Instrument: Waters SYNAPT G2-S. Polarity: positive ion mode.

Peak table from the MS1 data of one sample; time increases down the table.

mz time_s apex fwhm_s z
208.0136 414 4.8e3 15 -
176.0660 414 4.3e3 12 -
323.1241 414 3.0e3 17 -
416.2596 414 2.7e3 12 1
112.8961 414 2.5e3 15 -
192.0395 414 2.4e3 12 -
214.0922 414 2.3e3 20 -
476.1991 414 2.2e3 12 -
454.2171 414 2.1e3 12 -
143.1180 414 1.9e3 20 -
244.0786 419 1.7e4 17 -
260.0524 419 1.3e4 17 -
138.0547 419 7.3e3 13 -
595.3451 419 6.2e3 20 1
276.1798 419 4.7e3 20 1
514.3307 419 2.4e3 17 -
116.1071 419 1.9e3 29 -
144.1021 422 1.1e5 21 1
182.0578 422 7.2e3 12 -
166.0840 422 3.3e3 17 -
104.1074 427 1.2e5 21 1
593.3301 427 5.5e3 25 1
118.0869 435 9.5e5 28 1
156.0424 435 6.9e4 20 1
140.0686 435 3.6e4 20 1
257.1466 435 2.7e4 15 1
273.1204 435 9.7e3 20 1
235.1651 435 9.1e3 15 -
216.0540 435 8.7e3 20 -
218.1385 435 7.7e3 15 1
112.0528 435 5.6e3 20 -
287.1268 435 2.2e3 15 -
152.0571 439 1.2e4 16 -
220.1178 439 7.1e3 16 -
153.0410 439 6.5e3 20 -
202.1076 439 3.5e3 16 -
322.0542 439 2.7e3 16 -
184.0976 439 2.5e3 16 -
135.0305 439 2.1e3 16 -
136.0146 439 2.0e3 20 -
